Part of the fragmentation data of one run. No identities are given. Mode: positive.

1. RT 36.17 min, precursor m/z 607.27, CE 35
strong (>30%): 607.07

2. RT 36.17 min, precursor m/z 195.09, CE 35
strong (>30%): 194.71
weak (<5%): 108.97

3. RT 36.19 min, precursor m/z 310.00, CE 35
strong (>30%): 309.65
weak (<5%): 300.37 298.10 291.81 281.89 264.97 263.76 255.88 251.75 250.85 206.81 139.83

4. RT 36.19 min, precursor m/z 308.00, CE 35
strong (>30%): 307.62
weak (<5%): 290.74 289.89 287.94 287.29 279.91 272.75 266.90 261.97 248.94 245.86 203.79 198.97 193.89 144.90 114.94

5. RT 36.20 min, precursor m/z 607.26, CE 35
strong (>30%): 607.02

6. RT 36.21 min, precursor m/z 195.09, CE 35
strong (>30%): 194.71
weak (<5%): 176.90 153.89 134.86

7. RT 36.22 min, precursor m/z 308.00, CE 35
strong (>30%): 307.63
weak (<5%): 291.32 289.86 279.81 278.26 272.96 272.26 266.88 265.76 248.77

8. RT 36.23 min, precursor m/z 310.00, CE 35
strong (>30%): 309.66

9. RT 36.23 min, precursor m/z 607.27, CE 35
strong (>30%): 607.04

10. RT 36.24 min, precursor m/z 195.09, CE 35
strong (>30%): 194.73
weak (<5%): 176.85

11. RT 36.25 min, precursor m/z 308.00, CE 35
strong (>30%): 307.66
weak (<5%): 298.91 298.27 290.78 289.74 280.76 277.32 272.95 269.79 266.78 262.26 219.03 170.02 168.83 123.01

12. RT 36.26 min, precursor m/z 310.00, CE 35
strong (>30%): 309.61
weak (<5%): 301.15 300.33 292.98 291.85 289.89 273.84 268.80 265.08 258.94 251.73 251.04 238.05 234.99 203.86 139.90

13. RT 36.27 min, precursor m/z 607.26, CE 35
strong (>30%): 607.00

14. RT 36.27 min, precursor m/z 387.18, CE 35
strong (>30%): 368.79 280.74
medium (5-30%): 264.84 262.75 144.64 126.72 118.69

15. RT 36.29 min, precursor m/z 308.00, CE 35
strong (>30%): 307.69

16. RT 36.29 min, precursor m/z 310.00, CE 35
strong (>30%): 291.89 281.78
medium (5-30%): 300.78 292.85 289.16 264.77 263.74 252.89 251.81 249.85 138.86 123.13
weak (<5%): 289.82

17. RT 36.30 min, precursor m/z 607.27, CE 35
strong (>30%): 607.01

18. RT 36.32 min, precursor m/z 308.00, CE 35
strong (>30%): 307.65
weak (<5%): 290.85 280.99 272.34 266.73 265.73 264.88 247.75 235.11 222.81 154.82

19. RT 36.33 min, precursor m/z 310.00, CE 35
strong (>30%): 309.65
weak (<5%): 300.92 299.85 292.96 291.72 285.22 281.77 272.94 263.88 251.95 250.06 238.93 160.92 115.97

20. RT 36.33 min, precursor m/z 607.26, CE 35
strong (>30%): 606.94

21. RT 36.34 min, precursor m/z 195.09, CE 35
strong (>30%): 194.73
weak (<5%): 189.91 188.90 167.03 154.90 153.02

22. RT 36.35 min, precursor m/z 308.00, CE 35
strong (>30%): 307.65
weak (<5%): 304.89 290.79 279.83 277.24 262.92 261.77 248.83 236.81 225.85 181.95 181.22 172.84 154.80

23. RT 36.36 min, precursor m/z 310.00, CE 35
strong (>30%): 291.87 267.71
medium (5-30%): 292.82 290.86 289.27 281.71 265.97 263.71 258.81 251.79 249.83 194.83 178.01
weak (<5%): 279.99

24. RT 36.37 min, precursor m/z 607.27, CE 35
strong (>30%): 606.96

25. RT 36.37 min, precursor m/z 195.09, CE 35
strong (>30%): 194.71
weak (<5%): 185.86

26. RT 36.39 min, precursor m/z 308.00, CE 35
strong (>30%): 307.69

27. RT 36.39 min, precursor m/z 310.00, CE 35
strong (>30%): 309.66
weak (<5%): 301.00 298.79 292.98 291.87 291.18 282.74 281.92 273.71 269.76 268.77 263.77 258.92 249.97 246.90 234.02

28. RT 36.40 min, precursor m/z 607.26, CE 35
strong (>30%): 606.99

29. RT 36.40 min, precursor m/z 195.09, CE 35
strong (>30%): 194.73
weak (<5%): 193.19 180.88 176.84 134.85 71.94

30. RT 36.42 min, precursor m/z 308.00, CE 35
strong (>30%): 307.63
weak (<5%): 290.73 289.72 273.13 265.72 247.77 182.96

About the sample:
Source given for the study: Solanum lycopersicum
MS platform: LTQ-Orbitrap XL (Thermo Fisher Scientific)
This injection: ecotype: Micro-Tom; cultivar: Micro-Tom; dev stage: stage 1 fruit
Dataset: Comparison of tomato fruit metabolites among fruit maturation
